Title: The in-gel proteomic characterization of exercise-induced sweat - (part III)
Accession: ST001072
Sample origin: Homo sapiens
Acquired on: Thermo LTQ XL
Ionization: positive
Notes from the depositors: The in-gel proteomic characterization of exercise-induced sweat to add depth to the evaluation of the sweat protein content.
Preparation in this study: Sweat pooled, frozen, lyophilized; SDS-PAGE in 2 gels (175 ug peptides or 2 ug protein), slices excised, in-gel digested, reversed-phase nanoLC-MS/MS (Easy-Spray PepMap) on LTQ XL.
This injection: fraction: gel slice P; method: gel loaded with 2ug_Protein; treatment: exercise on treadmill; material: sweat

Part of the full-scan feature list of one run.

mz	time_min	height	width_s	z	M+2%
350.981	35.65	8.8e3	46	-	-
762.055	35.78	3.4e4	38	-	-
793.425	35.78	3.3e4	32	-	-
1118.047	35.78	7.8e3	71	-	-
608.994	35.91	8.2e4	24	-	-
1100.996	35.91	7.9e4	40	-	-
913.490	35.91	3.8e4	32	-	-
1095.496	35.91	1.4e4	48	-	-
749.402	35.91	1.2e4	40	3	-
1062.992	36.04	2.8e4	63	-	-
1060.019	36.04	1.7e4	33	-	-
760.168	36.04	1.7e4	33	-	-
760.366	36.04	1.5e4	63	-	-
708.870	36.19	8.0e4	40	-	-
983.610	36.19	7.0e4	24	-	-
1132.559	36.19	6.4e4	33	-	-
708.619	36.19	5.9e4	24	-	-
944.825	36.19	5.5e4	24	-	-
744.381	36.19	5.5e4	33	2	-
945.159	36.19	3.3e4	24	-	-
709.371	36.19	2.7e4	24	-	-
961.963	36.19	2.2e4	24	-	-
945.493	36.19	2.2e4	57	-	-
994.421	36.19	1.6e4	48	-	-
659.156	36.33	6.8e4	32	-	-
1006.489	36.33	5.8e4	24	2	-
957.933	36.33	5.6e4	48	-	-
680.361	36.33	2.3e4	24	-	-
677.558	36.33	1.5e4	65	-	-
497.758	36.33	8.0e3	79	-	-
588.318	36.33	4.7e3	57	-	-
656.353	36.45	6.7e4	32	-	-
756.058	36.45	6.5e4	24	3	-
656.152	36.45	6.0e4	32	-	-
1142.092	36.45	5.1e4	24	2	-
605.302	36.45	4.5e4	32	2	-
903.433	36.45	4.2e4	32	-	-
994.508	36.45	4.1e4	32	-	-
1108.551	36.45	3.6e4	49	1	-
762.971	36.45	3.6e4	24	-	-
823.443	36.45	3.2e4	32	-	-
1209.599	36.45	3.1e4	24	1	-
677.157	36.45	3.1e4	32	-	-
465.281	36.45	2.5e4	24	-	-
763.170	36.45	2.4e4	40	-	-
680.161	36.45	2.4e4	32	-	-
903.183	36.45	2.3e4	49	-	-
1175.632	36.45	2.2e4	40	-	-
504.320	36.45	2.1e4	24	-	-
661.845	36.45	1.9e4	24	-	-
458.187	36.45	1.8e4	24	-	-
676.379	36.45	1.7e4	32	-	-
373.280	36.45	1.6e4	48	-	-
441.269	36.45	1.5e4	41	-	-
771.645	36.45	1.4e4	48	-	-
953.712	36.45	1.0e4	40	-	-
652.841	36.45	8.3e3	57	-	-
768.059	36.59	7.2e4	32	-	-
768.392	36.59	4.2e4	32	-	-
977.495	36.59	3.4e4	41	-	-
554.779	36.59	1.1e4	56	-	-
1150.581	36.59	9.5e3	40	2	-
1090.576	36.59	7.0e3	73	-	-
493.317	36.59	4.7e3	73	-	-
762.906	36.73	2.6e4	48	-	-
430.887	36.73	4.8e3	41	-	-
915.488	36.86	2.3e4	33	2	-
360.027	36.86	1.1e4	182	-	-
604.854	37.00	1.5e4	48	-	-
979.497	37.00	1.2e4	56	-	-
749.888	37.27	6.9e4	24	2	-
725.019	37.40	7.9e4	23	-	-
1095.533	37.40	7.0e4	23	-	-
1105.999	37.40	6.7e4	23	-	-
1127.022	37.40	3.2e4	31	-	-
893.417	37.40	2.8e4	56	-	-
477.228	37.40	2.4e4	23	-	-
418.994	37.40	8.3e3	88	-	-
416.035	37.40	7.5e3	78	-	-
1076.484	37.53	5.9e4	23	-	-
1069.501	37.53	5.0e4	31	-	-
425.983	37.53	4.2e4	76	-	-
962.659	37.53	2.7e4	102	-	-
370.026	37.53	2.0e4	61	-	-
389.181	37.53	1.8e4	76	-	-
822.380	37.53	1.4e4	23	-	-
461.960	37.53	1.3e4	46	-	-
405.063	37.53	1.2e4	38	-	-
1007.459	37.66	6.0e4	30	1	-
744.073	37.66	5.2e4	23	3	-
1201.573	37.66	4.4e4	23	-	-
1203.573	37.66	4.1e4	30	-	-
903.684	37.66	3.0e4	46	-	-
411.994	37.66	2.5e4	53	-	-
441.955	37.66	2.4e4	46	-	-
453.982	37.66	2.2e4	68	-	-
539.975	37.66	2.1e4	61	-	-
597.281	37.66	1.7e4	68	2	-
547.748	37.66	1.7e4	84	-	-
902.933	37.66	1.6e4	123	-	-
740.881	37.66	1.6e4	84	-	-
741.889	37.66	1.4e4	78	-	-
488.978	37.66	7.3e3	38	-	-
595.282	37.79	7.9e4	45	-	-
694.350	37.79	4.7e4	45	-	-
1013.997	37.79	4.4e4	22	2	-
432.000	37.79	3.9e4	68	-	-
1142.586	37.79	3.6e4	38	2	-
756.055	37.79	3.6e4	37	3	-
846.470	37.79	3.2e4	46	-	-
1075.586	37.79	3.2e4	46	-	-
1202.074	37.79	3.1e4	37	-	-
1210.582	37.79	2.9e4	53	-	-
1151.592	37.79	2.6e4	77	-	-
891.426	37.79	1.7e4	69	-	-
807.430	37.79	1.3e4	29	-	-
576.299	37.91	4.7e4	61	-	-
903.433	37.91	4.6e4	85	-	-
967.860	37.91	3.1e4	37	-	-
753.369	37.91	2.6e4	45	-	-
967.659	37.91	2.5e4	93	-	-
991.657	37.91	1.9e4	78	-	-
750.891	37.91	1.8e4	76	-	-
987.569	37.91	1.2e4	37	-	-
676.956	37.91	1.2e4	45	-	-
685.386	37.91	9.9e3	275	-	-
984.869	38.03	8.2e4	38	-	-
984.669	38.03	5.5e4	38	-	-
985.270	38.03	3.6e4	47	-	-
985.070	38.03	2.9e4	55	-	-
967.457	38.03	2.4e4	85	1	-
490.266	38.03	2.2e4	61	-	-
970.859	38.03	2.1e4	123	-	-
985.468	38.03	1.7e4	92	-	-
552.294	38.03	1.7e4	37	-	-
968.257	38.03	1.6e4	101	-	-
741.381	38.03	1.5e4	68	-	-
554.780	38.03	1.1e4	47	-	-
971.058	38.15	1.9e4	86	-	-
878.435	38.15	1.7e4	54	-	-
831.683	38.28	4.6e4	54	2	-
903.183	38.28	3.6e4	132	1	-
1010.032	38.28	3.6e4	24	-	-
837.752	38.28	3.5e4	24	3	-
828.407	38.28	2.3e4	56	-	-
503.106	38.28	2.1e4	619	-	-
958.653	38.28	1.5e4	53	-	-
958.854	38.28	1.2e4	45	-	-
431.083	38.28	9.1e3	102	-	-
1241.438	38.28	7.4e3	123	-	-
963.861	38.41	7.5e4	33	-	-
801.428	38.41	4.9e4	47	-	-
967.261	38.41	3.3e4	78	-	-
834.938	38.41	3.2e4	33	-	-
1201.821	38.41	2.9e4	78	-	-
1017.041	38.41	2.5e4	33	-	-
897.406	38.41	1.8e4	41	-	-
903.934	38.41	1.6e4	85	-	-
704.620	38.55	7.9e4	25	-	-
939.493	38.55	7.7e4	25	-	-
939.827	38.55	4.1e4	25	-	-
780.312	38.55	3.6e4	25	-	-
994.660	38.55	2.9e4	70	-	-
984.467	38.55	2.8e4	55	-	-
911.347	38.55	2.6e4	33	-	-
995.260	38.55	1.9e4	94	-	-
798.374	38.55	1.8e4	101	-	-
905.346	38.55	1.7e4	25	-	-
958.456	38.55	1.7e4	139	-	-
824.438	38.55	1.5e4	33	-	-
987.674	38.69	3.6e4	25	-	-
988.074	38.69	2.9e4	33	-	-
852.377	38.69	2.2e4	25	-	-
958.055	38.69	1.2e4	94	-	-
968.057	38.96	2.2e4	163	-	-
1240.437	38.96	1.3e4	139	-	-
814.325	39.09	8.1e4	22	-	-
742.396	39.09	7.8e4	22	-	-
433.228	39.09	6.6e4	46	-	-
820.335	39.09	5.0e4	22	-	-
415.217	39.09	3.3e4	30	-	-
970.460	39.09	1.3e4	70	-	-
740.394	39.09	9.7e3	69	-	-
988.274	39.09	8.9e3	93	-	-
373.080	39.09	4.9e3	61	-	-
774.422	39.20	6.4e4	21	-	-
1113.589	39.32	5.9e4	22	-	-
1108.916	39.32	5.8e4	22	-	-
1058.075	39.32	4.9e4	22	1	-
605.302	39.32	4.3e4	53	-	-
1209.601	39.32	4.1e4	37	1	-
1109.589	39.32	3.9e4	38	-	-
944.020	39.32	3.8e4	22	2	-
827.186	39.32	3.6e4	38	-	-
1108.551	39.32	3.4e4	53	-	-
772.943	39.32	3.2e4	30	-	-
994.506	39.32	3.2e4	45	-	-
886.997	39.32	2.7e4	38	-	-
932.478	39.32	2.4e4	22	-	-
661.845	39.32	2.2e4	45	2	-
1109.101	39.32	2.1e4	30	-	-
465.280	39.32	1.8e4	37	-	-
837.439	39.32	1.4e4	94	-	-
824.447	39.32	1.3e4	30	-	-
823.181	39.32	9.5e3	38	-	-
837.493	39.32	9.1e3	45	-	-
590.324	39.32	9.0e3	54	-	-
1136.783	39.44	4.9e4	37	-	-
830.690	39.44	3.1e4	23	-	-
824.872	39.44	2.9e4	23	-	-
826.931	39.44	1.9e4	69	-	-
554.779	39.44	1.3e4	30	-	-
504.106	39.44	1.1e4	451	-	-
430.887	39.44	7.6e3	118	-	-
837.186	39.71	1.8e4	116	-	-
967.460	39.71	1.4e4	107	-	-
412.210	39.71	1.0e4	64	-	-
458.223	39.84	8.9e3	71	-	-
504.287	39.84	8.4e3	79	-	-
922.481	39.98	5.1e4	32	-	-
613.739	39.98	3.3e4	33	-	-
1325.691	39.98	3.3e4	33	-	-
1201.572	39.98	3.2e4	48	1	-
447.244	39.98	2.5e4	87	-	-
415.035	39.98	2.5e4	619	-	-
1113.254	39.98	2.3e4	95	-	-
833.419	39.98	1.8e4	63	-	-
1017.040	39.98	1.8e4	87	-	-
846.446	39.98	1.3e4	102	-	-
893.483	39.98	1.1e4	79	-	-
845.446	39.98	1.1e4	78	-	-
994.461	39.98	1.0e4	48	-	-
725.893	39.98	9.6e3	63	-	-
1010.535	39.98	8.7e3	32	-	-
1205.074	40.11	3.9e4	79	-	-
838.426	40.11	3.8e4	56	-	-
898.409	40.11	2.4e4	63	-	-
1202.073	40.11	2.0e4	71	2	-
968.659	40.11	1.6e4	33	-	-
824.442	40.11	1.4e4	71	-	-
744.072	40.11	9.4e3	123	-	-
1140.288	40.11	7.3e3	57	-	-
842.532	40.24	4.4e4	24	-	-
1140.788	40.24	2.2e4	79	-	-
620.332	40.24	1.3e4	55	-	-
833.895	40.24	1.1e4	71	-	-
461.743	40.24	9.8e3	70	-	-
891.427	40.24	9.6e3	70	-	-
393.296	40.24	8.1e3	40	-	-
1108.589	40.38	1.7e4	39	3	-
360.026	40.38	1.1e4	296	-	-
1206.080	40.51	1.1e4	55	-	-
883.869	40.51	8.5e3	63	-	-
828.183	40.63	7.9e4	30	-	-
790.656	40.63	4.4e4	23	-	-
1205.324	40.63	3.8e4	87	-	-
1058.576	40.63	2.5e4	71	-	-
1205.826	40.63	2.5e4	95	-	-
1201.320	40.63	1.8e4	70	2	-
829.486	40.63	1.6e4	80	-	-
887.501	40.63	1.3e4	47	-	-
418.994	40.63	7.4e3	95	-	-
1236.618	40.75	7.9e4	31	-	-
1113.586	40.75	7.6e4	39	3	-
659.341	40.75	5.7e4	31	1	-
836.939	40.75	5.0e4	48	-	-
780.452	40.75	3.7e4	39	-	-
654.851	40.75	3.7e4	31	-	-
1205.575	40.75	3.6e4	103	-	-
758.414	40.75	3.4e4	31	-	-
1065.083	40.75	3.4e4	79	1	-
1210.581	40.75	3.2e4	55	-	-
951.028	40.75	2.8e4	48	2	-
1335.688	40.75	2.5e4	39	-	-
773.445	40.75	2.4e4	63	-	-
1045.562	40.75	2.3e4	88	-	-
834.388	40.75	2.2e4	48	-	-
1238.619	40.75	1.6e4	70	-	-
714.931	40.75	1.4e4	31	-	-
580.291	40.75	1.3e4	79	-	-
995.260	40.75	9.7e3	55	-	-
562.270	40.75	7.8e3	87	-	-
1000.529	40.88	1.5e4	66	-	-
903.684	40.88	1.4e4	39	-	-
651.858	41.02	3.8e4	25	-	-
1102.597	41.02	1.8e4	120	-	-
793.324	41.02	1.3e4	41	-	-
1133.747	41.16	8.2e4	58	-	-
793.526	41.16	7.1e4	66	-	-
1133.177	41.16	6.3e4	33	-	-
1133.892	41.16	6.1e4	66	-	-
992.282	41.16	4.9e4	107	-	-
992.533	41.16	2.9e4	58	-	-
1322.038	41.16	2.5e4	33	-	-
794.327	41.16	1.9e4	50	-	-
1322.371	41.16	1.6e4	90	-	-
721.934	41.30	2.4e4	74	-	-
882.251	41.43	4.5e4	89	-	-
721.752	41.43	4.1e4	49	-	-
721.569	41.43	3.7e4	74	-	-
721.660	41.43	3.7e4	58	-	-
992.406	41.43	3.5e4	99	-	-
721.842	41.43	3.0e4	58	-	-
722.026	41.43	9.3e3	66	-	-
1171.918	41.57	4.1e4	57	-	-
793.425	41.57	3.9e4	115	-	-
991.531	41.57	3.8e4	74	-	-
794.126	41.57	3.3e4	82	-	-
1134.178	41.57	3.0e4	49	-	-
1026.183	41.57	1.4e4	66	-	-
1177.062	41.57	1.2e4	107	-	-
519.137	41.57	5.3e3	41	-	-
992.156	41.71	7.4e4	91	-	-
820.945	41.71	6.2e4	132	-	-
746.496	41.71	6.2e4	82	-	-
882.140	41.71	5.8e4	132	-	-
794.027	41.71	5.6e4	91	-	-
1025.679	41.71	4.9e4	66	-	-
684.123	41.71	3.8e4	74	-	-
1025.804	41.71	3.4e4	41	-	-
912.272	41.71	1.5e4	116	-	-
913.381	41.71	1.2e4	49	-	-
1172.488	41.71	9.8e3	49	-	-
746.405	41.85	6.5e4	140	-	-
746.588	41.85	3.6e4	57	-	-
684.371	41.85	2.9e4	82	-	-
1172.204	41.85	2.8e4	74	-	-
1025.929	41.85	2.5e4	99	-	-
995.532	41.85	1.6e4	132	-	-
883.585	41.85	1.5e4	182	-	-
1319.874	41.85	1.5e4	83	-	-
1027.427	41.85	8.9e3	49	-	-
683.955	41.98	3.4e4	66	3	-
684.205	41.98	3.0e4	91	-	-
719.932	41.98	2.4e4	57	-	-
993.781	41.98	1.7e4	99	-	-
980.351	41.98	1.6e4	157	-	-
915.382	41.98	8.1e3	58	-	-
852.746	42.12	1.7e4	41	-	-
981.020	42.12	1.4e4	115	-	-
880.808	42.12	1.3e4	49	-	-
684.539	42.12	1.2e4	82	-	-
840.302	42.12	1.0e4	41	-	-
746.314	42.25	8.2e4	174	-	-
746.677	42.25	2.1e4	140	-	-
792.728	42.25	1.4e4	99	-	-
1030.433	42.25	1.3e4	58	2	-
769.037	42.25	1.3e4	41	-	-
1026.053	42.39	2.0e4	74	-	-
989.405	42.39	1.7e4	174	-	-
894.704	42.39	9.6e3	83	-	-
886.252	42.39	6.9e3	41	-	-
805.234	42.53	1.8e4	117	-	-
1149.762	42.53	1.6e4	83	-	-
913.715	42.53	1.1e4	74	-	-
681.454	42.53	1.1e4	66	-	-
746.769	42.53	7.7e3	41	-	-
774.422	42.67	6.3e4	25	1	-
742.384	42.67	5.1e4	25	-	-
821.444	42.67	1.1e4	57	-	-
721.479	42.80	2.0e4	132	-	-
749.953	42.80	2.0e4	66	-	-
794.727	42.80	1.8e4	50	2	-
793.325	42.80	1.7e4	82	-	-
1176.777	42.80	1.7e4	166	-	-
881.361	42.80	1.6e4	91	-	-
721.389	42.80	1.4e4	165	-	-
1176.917	42.80	1.3e4	199	-	-
1132.180	42.80	1.3e4	158	-	-
911.604	42.94	4.7e4	75	-	-
805.135	42.94	1.8e4	107	-	-
1006.166	42.94	1.4e4	124	-	-
1006.417	42.94	1.2e4	91	-	-
720.662	43.09	1.8e4	115	-	-
883.474	43.09	1.8e4	124	-	-
1032.304	43.09	1.4e4	58	-	-
954.518	43.09	1.4e4	58	-	-
796.326	43.09	1.1e4	41	-	-
910.715	43.09	1.0e4	82	-	-
897.479	43.09	8.0e3	58	-	-
820.744	43.22	8.0e4	83	-	-
683.871	43.22	3.0e4	91	-	-
1027.555	43.22	3.0e4	33	-	-
879.329	43.22	1.7e4	99	-	-
915.381	43.36	1.7e4	83	-	-
736.016	43.36	1.4e4	58	-	-
996.032	43.36	1.1e4	91	-	-
876.963	43.49	6.4e4	25	2	-
795.128	43.49	2.4e4	91	-	-
1029.430	43.49	1.9e4	182	-	-
735.765	43.63	1.6e4	157	-	-
745.315	43.77	2.0e4	100	-	-
795.328	43.91	2.0e4	51	-	-
683.703	43.91	1.2e4	92	-	-
1006.292	44.05	1.7e4	141	-	-
929.982	44.20	5.3e4	50	3	-
879.186	44.47	6.1e4	67	2	-
840.589	44.47	4.5e4	100	-	-
883.143	44.47	4.1e4	124	-	-
821.147	44.47	2.4e4	25	-	-
